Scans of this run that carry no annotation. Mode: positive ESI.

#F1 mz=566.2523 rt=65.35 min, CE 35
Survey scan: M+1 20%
548.387 100
437.375 82
419.291 76
436.364 59
491.317 31
259.189 30
418.334 28
420.212 21
401.246 19
291.195 16
435.437 15
547.464 11
404.308 11
316.313 11
521.406 11
473.302 10
417.428 9
271.064 9
275.143 8
273.150 8
388.307 8
367.268 8

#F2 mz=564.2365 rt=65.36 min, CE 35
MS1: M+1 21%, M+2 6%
435.255 100
417.300 52
489.233 17
520.454 13
546.251 13
289.185 9
257.245 8
234.232 5
332.272 5

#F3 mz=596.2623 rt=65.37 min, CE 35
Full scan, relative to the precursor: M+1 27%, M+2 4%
564.341 100
435.237 7
489.313 4
546.407 4
453.221 4

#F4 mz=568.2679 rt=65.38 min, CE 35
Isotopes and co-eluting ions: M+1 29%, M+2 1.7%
421.303 100
549.331 10
420.654 8
439.325 8
493.298 8
438.404 6
550.319 5

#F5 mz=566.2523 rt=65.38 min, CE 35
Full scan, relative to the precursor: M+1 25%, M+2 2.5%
548.362 100
437.276 86
419.330 78
436.389 57
418.314 45
259.222 44
491.445 35
420.280 29
291.199 16
401.263 16
490.538 15
404.305 13
435.305 12
417.259 12
521.443 11
316.304 11
367.393 10
388.301 10
273.191 9
473.371 9
271.118 9
334.216 9

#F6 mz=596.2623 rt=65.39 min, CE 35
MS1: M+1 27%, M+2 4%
564.269 100
565.273 22
435.317 10
489.234 7
546.388 5
339.318 5

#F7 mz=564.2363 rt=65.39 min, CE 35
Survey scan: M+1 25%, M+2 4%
417.315 100
435.253 77
520.354 16
489.378 14
546.393 9
289.157 8
332.295 7
257.134 6
545.692 3

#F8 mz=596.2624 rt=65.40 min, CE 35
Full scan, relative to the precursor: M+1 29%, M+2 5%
564.278 100
435.261 10
546.430 6
489.355 6
339.279 4
453.222 4

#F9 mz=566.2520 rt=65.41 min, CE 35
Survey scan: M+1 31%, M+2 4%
419.273 100
437.361 97
548.391 80
418.300 78
259.165 60
436.382 59
491.351 44
420.269 36
547.766 29
291.165 27
417.327 21
435.467 18
367.265 13
521.379 13
271.262 12
490.399 12
334.209 12
388.368 11
473.279 11
463.341 11
401.296 11
404.272 11

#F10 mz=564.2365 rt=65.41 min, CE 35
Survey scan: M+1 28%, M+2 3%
417.258 100
435.338 51
520.503 13
489.269 12
546.378 7
332.228 7
289.224 4
257.233 4
434.710 3

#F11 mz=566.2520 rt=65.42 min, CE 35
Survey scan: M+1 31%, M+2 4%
421.329 100
549.349 24
438.253 12
550.338 11
420.271 11
439.303 10
493.339 10
492.423 6
259.211 6
275.247 5
260.243 5
437.177 4
274.135 3

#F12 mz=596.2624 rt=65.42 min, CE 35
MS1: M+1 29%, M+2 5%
564.301 100
565.312 23
435.296 14
489.271 10
546.392 8
339.280 6
578.369 4
436.335 4
490.162 3
365.369 3

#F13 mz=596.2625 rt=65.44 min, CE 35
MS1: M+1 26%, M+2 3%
564.315 100
435.275 13
489.258 13
546.466 9
339.364 6
578.311 4
518.449 3
453.245 3
365.305 3

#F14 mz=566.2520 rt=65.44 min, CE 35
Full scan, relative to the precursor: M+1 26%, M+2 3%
418.327 100
548.327 92
419.300 89
437.359 80
491.306 50
259.212 45
436.360 39
420.355 35
417.253 23
291.243 19
490.438 12
388.429 12
435.342 12
521.427 12
334.245 12
473.436 11
367.318 11
404.296 10
463.339 9
271.137 9
316.264 9
401.302 8

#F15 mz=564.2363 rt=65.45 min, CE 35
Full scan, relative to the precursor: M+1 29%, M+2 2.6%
417.288 100
435.219 34
489.325 8
520.460 7
332.135 7
546.364 4

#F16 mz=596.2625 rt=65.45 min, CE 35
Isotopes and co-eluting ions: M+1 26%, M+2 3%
564.307 100
565.311 29
489.206 14
435.288 14
546.386 11
339.261 9
436.311 5
490.210 5
365.328 4
518.275 4

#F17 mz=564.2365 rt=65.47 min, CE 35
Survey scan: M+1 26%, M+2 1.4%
417.248 100
435.180 26
489.353 6
520.300 6
332.154 5
546.259 3

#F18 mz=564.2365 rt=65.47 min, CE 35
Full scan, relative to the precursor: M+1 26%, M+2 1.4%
418.322 100
419.266 88
437.295 79
548.346 75
259.289 43
491.336 41
420.225 37
436.343 30
417.312 27
367.283 21
291.057 21
463.343 14
401.353 11
388.404 10
490.249 10
547.578 9
435.287 9
316.289 9
183.974 8
404.237 8
549.463 8
521.397 7

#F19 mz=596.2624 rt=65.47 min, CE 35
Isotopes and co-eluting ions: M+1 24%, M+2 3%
564.269 100
489.218 15
435.258 14
546.394 13
339.356 7
365.247 5
453.236 4
518.337 4
461.290 3

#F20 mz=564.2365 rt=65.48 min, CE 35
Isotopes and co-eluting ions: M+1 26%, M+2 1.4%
417.271 100
435.195 27
418.289 24
332.169 6
489.291 6
436.315 5
520.402 4

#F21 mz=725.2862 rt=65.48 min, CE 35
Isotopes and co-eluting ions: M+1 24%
596.448 100
578.351 54
449.204 21
320.055 13
277.270 10
707.489 7
303.219 4
431.309 3

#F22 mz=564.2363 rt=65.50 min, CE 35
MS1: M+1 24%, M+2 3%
417.267 100
435.255 24
489.350 7
332.147 5
520.391 5

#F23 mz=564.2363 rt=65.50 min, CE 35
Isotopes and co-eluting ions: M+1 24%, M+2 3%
418.324 100
419.304 69
437.256 63
548.282 58
259.243 34
417.352 33
491.413 30
436.176 29
420.233 27
291.295 17
388.105 15
367.346 13
334.175 8
463.363 8
184.029 7
490.219 7
273.307 6
549.332 6
473.406 6
435.274 6
333.235 4
275.149 4

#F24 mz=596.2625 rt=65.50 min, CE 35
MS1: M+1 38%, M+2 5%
564.333 100
435.273 19
489.252 17
546.416 13
339.330 9
518.266 5
365.269 4
417.296 4
453.285 3
289.259 3

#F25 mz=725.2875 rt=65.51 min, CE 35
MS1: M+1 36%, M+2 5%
596.453 100
578.370 48
449.253 19
320.116 14
277.208 11
707.414 8
431.298 4
303.161 4

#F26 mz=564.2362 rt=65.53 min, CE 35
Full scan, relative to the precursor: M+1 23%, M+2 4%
417.242 100
435.281 19
489.340 7
332.149 5

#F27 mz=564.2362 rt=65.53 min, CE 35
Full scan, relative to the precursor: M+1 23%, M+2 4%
418.294 100
419.296 69
437.316 55
548.321 45
417.311 29
420.314 28
491.297 28
436.221 27
259.130 25
291.195 17
367.330 14
388.348 10
463.271 8
490.315 8
184.111 6
334.310 6
435.248 6
404.264 6
333.167 5
549.357 5
316.098 5
401.252 5

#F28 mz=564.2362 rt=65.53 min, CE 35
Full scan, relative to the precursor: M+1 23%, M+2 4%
417.288 100
418.256 25
435.271 22
332.142 7
489.291 6
436.294 4

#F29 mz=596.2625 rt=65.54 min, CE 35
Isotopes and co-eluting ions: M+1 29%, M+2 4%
564.317 100
489.239 24
435.308 20
546.410 12
339.263 10
518.299 6
461.312 5
417.383 4
365.278 4
578.469 3

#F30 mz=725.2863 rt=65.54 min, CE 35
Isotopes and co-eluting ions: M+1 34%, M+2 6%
596.429 100
578.375 43
449.213 20
277.244 11
320.165 11
707.361 5
303.184 4
579.061 3

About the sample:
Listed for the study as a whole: Petroselinum crispum, blank sample
Instrument: LTQ-FT (Thermo Fisher Scientific)
Run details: tissue: root; cultivar: Paramount; organism: Petroselinum crispum
Dataset: LC-MS analysis of parsley
